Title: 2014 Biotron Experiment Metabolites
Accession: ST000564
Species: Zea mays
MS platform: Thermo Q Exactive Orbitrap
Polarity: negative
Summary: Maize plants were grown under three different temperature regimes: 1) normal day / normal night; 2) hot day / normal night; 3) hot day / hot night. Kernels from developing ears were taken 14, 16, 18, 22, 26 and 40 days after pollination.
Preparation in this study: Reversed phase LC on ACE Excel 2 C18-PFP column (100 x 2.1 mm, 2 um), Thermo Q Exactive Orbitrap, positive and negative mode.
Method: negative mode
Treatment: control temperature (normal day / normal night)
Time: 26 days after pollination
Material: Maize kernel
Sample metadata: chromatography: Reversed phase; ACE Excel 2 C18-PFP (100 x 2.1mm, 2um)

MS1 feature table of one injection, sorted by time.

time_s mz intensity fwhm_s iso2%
4 110.0360 4.0e5 1 -
4 120.0204 3.7e5 3 -
4 122.0475 3.7e5 1 -
4 125.0471 3.6e5 2 -
4 84.0200 3.6e5 1 -
4 121.0520 3.6e5 1 -
4 146.0474 3.4e5 2 -
4 163.0374 3.3e5 1 -
4 149.0583 3.1e5 1 -
4 126.0312 3.1e5 2 -
4 122.0362 3.0e5 2 -
4 145.0159 2.8e5 1 -
4 134.0361 2.8e5 1 -
4 139.0262 2.6e5 1 -
4 158.0474 2.5e5 1 -
4 116.0255 2.4e5 4 -
4 133.0522 2.3e5 2 -
4 97.0041 2.2e5 2 -
4 153.0529 2.1e5 2 -
4 137.0468 1.8e5 2 -
4 159.0314 1.8e5 1 -
4 124.0154 1.7e5 1 -
4 130.0411 1.7e5 2 -
4 149.0468 1.7e5 1 -
4 161.0580 1.6e5 1 -
4 123.0435 1.5e5 2 -
4 109.9996 1.5e5 1 -
4 138.0309 1.3e5 15 -
4 119.0249 1.0e5 7 -
4 99.0197 9.8e4 7 -
4 157.0519 9.7e4 2 -
5 109.0406 3.7e5 1 -
5 114.9340 3.7e5 2 -
5 164.8358 2.0e5 1 -
5 124.0517 1.6e5 1 -
5 95.0247 1.4e5 2 -
5 82.0405 1.4e5 2 -
5 148.0516 1.2e5 2 -
5 99.9254 1.1e5 2 -
5 123.0565 9.3e4 1 -
5 148.0631 8.8e4 1 -
5 125.0356 8.6e4 4 -
5 159.0674 7.0e4 2 -
5 113.0355 6.1e4 5 -
5 87.0195 5.9e4 5 -
5 172.0628 5.7e4 1 -
5 97.0404 5.2e4 2 -
5 140.0465 4.9e4 12 -
5 201.0406 4.7e4 1 -
5 164.0465 3.9e4 2 -
5 151.0512 3.5e4 4 -
5 127.0512 3.4e4 3 -
5 104.9537 4.1e5 1 -
5 132.8677 3.8e5 1 -
5 182.9883 3.5e5 1 -
5 170.8708 2.8e5 2 -
5 134.8650 2.6e5 1 -
5 109.9859 1.9e5 1 -
5 238.9315 1.6e5 1 -
5 123.9021 1.4e5 1 -
5 128.9596 1.1e5 1 -
5 248.8866 1.1e5 1 -
5 136.8630 9.8e4 1 -
5 163.0616 8.8e4 3 -
5 306.9190 8.4e4 1 -
5 72.0084 5.4e4 2 -
5 148.0152 4.5e4 9 -
5 194.9883 3.7e4 3 -
5 204.0516 3.6e4 2 -
5 127.0034 3.4e4 3 -
5 177.8999 4.0e5 1 30
5 185.9333 3.8e5 1 -
5 182.8965 3.2e5 2 -
5 99.9489 2.9e5 1 -
5 133.9101 2.4e5 1 -
5 240.9109 2.4e5 1 -
5 141.9436 2.2e5 1 -
5 138.9068 2.2e5 2 -
5 323.9030 2.1e5 1 -
5 148.9187 1.7e5 1 -
5 196.8940 1.7e5 2 -
5 194.9238 1.6e5 1 -
5 186.9322 1.4e5 1 -
5 126.8810 1.2e5 2 -
5 121.0295 1.1e5 6 -
5 147.9391 1.1e5 1 -
5 145.9191 1.1e5 1 -
5 191.9285 1.1e5 1 -
5 260.9156 9.5e4 1 -
5 316.8742 8.6e4 1 -
5 128.8781 8.2e4 2 -
5 162.9823 7.5e4 35 -
5 368.8892 5.1e4 32 -
5 189.0405 3.5e4 3 -
6 209.0663 3.7e5 2 -
6 109.0294 2.8e5 2 -
6 127.0401 1.9e5 4 -
6 145.0510 1.7e5 4 -
6 143.0348 1.6e5 4 -
6 169.0506 1.3e5 2 -
6 115.0400 1.3e5 5 -
6 178.9489 9.4e4 33 -
6 128.0354 8.8e4 9 -
6 129.0558 8.3e4 4 -
6 124.0403 4.8e4 8 -
6 73.0288 4.4e4 4 -
6 198.8941 4.2e4 3 -
6 155.0462 4.0e4 5 -
6 167.0350 3.4e4 4 -
6 111.0199 4.1e5 6 -
6 114.0196 2.9e5 7 -
6 231.9311 2.2e5 5 -
6 121.0043 1.8e5 8 -
6 124.0039 1.7e5 6 -
6 137.0355 1.1e5 8 -
6 112.0402 9.8e4 16 -
6 139.0400 9.3e4 2 -
6 118.0298 6.9e4 7 -
6 129.9757 6.5e4 33 -
6 299.9185 6.3e4 5 -
6 153.0556 4.8e4 2 -
6 136.0404 3.6e4 5 -
6 151.0398 3.5e4 5 -
6 83.0245 3.3e5 17 -
6 117.0457 2.6e5 6 -
6 96.9597 1.7e5 27 -
6 135.0199 6.9e4 17 -
6 122.0247 6.8e4 23 -
6 84.0085 6.1e4 10 -
6 155.9913 4.1e4 13 -
7 112.0039 1.9e5 17 -
7 141.0193 1.9e5 9 -
7 103.0398 1.7e5 6 -
7 123.0087 1.3e5 19 -
7 126.0196 7.2e4 16 -
7 127.9989 6.2e4 15 -
7 140.0352 6.1e4 12 -
7 111.0086 9.1e4 16 -
7 130.0144 7.8e4 9 -
7 248.9091 6.4e4 33 -
7 176.9600 4.8e4 32 -
7 98.9751 4.7e4 2 -
7 153.0303 3.9e4 9 -
7 116.0351 3.5e4 25 -
7 139.9989 3.5e4 3 -
7 72.9924 1.5e5 20 -
7 96.0087 1.1e5 19 -
7 139.0147 6.4e4 27 -
7 129.0305 3.5e4 11 -
8 138.0197 4.4e4 12 -
8 85.0037 3.2e5 12 -
8 103.0033 4.7e4 12 -
9 102.0194 4.2e4 17 -
9 166.9240 1.1e5 32 -
9 115.9907 5.8e4 9 -
9 127.0149 3.1e5 33 -
9 164.9272 2.9e5 32 -
9 99.0083 1.6e5 34 -
9 115.0148 8.1e4 35 -
9 98.9751 5.6e4 5 -
9 243.9467 4.8e4 33 -
9 139.0035 4.3e4 25 -
10 101.9749 3.5e4 34 -
10 249.9637 3.4e4 33 -
10 98.0243 1.6e5 39 -
10 103.0146 1.1e5 25 -
10 170.9442 4.3e4 32 -
11 110.0245 1.1e5 33 -
11 132.0302 5.7e4 14 -
12 186.0016 5.9e4 30 -
12 112.9822 4.4e4 5 -
12 232.9143 8.7e4 32 -
13 234.9118 4.3e4 32 -
13 260.8731 4.2e4 33 -
14 300.9021 6.0e4 32 -
15 75.0081 1.7e5 24 -
16 304.9138 1.1e5 32 -
16 226.9272 8.8e4 33 -
16 173.9369 4.7e4 34 -
17 372.9013 5.4e4 32 -
18 378.9174 1.7e5 32 -
20 310.9304 3.3e5 33 -
20 384.9348 9.4e4 33 -
20 328.8936 4.5e4 32 -
20 402.8983 4.0e4 31 -
22 118.9926 4.0e4 39 -
23 92.9744 3.4e4 32 -
24 154.9465 6.0e4 35 -
25 88.9966 4.7e4 6 -
26 113.9887 1.7e5 35 -
26 188.9074 6.4e4 33 -
26 112.9822 5.7e4 21 -
26 208.9166 3.7e4 33 -
27 146.9610 2.2e5 33 -
27 208.9466 8.3e4 28 -
27 133.0142 5.2e4 26 -
27 376.9018 5.0e4 30 -
27 188.9124 1.7e5 30 -
27 322.9131 4.6e4 32 -
27 196.9408 1.3e5 34 -
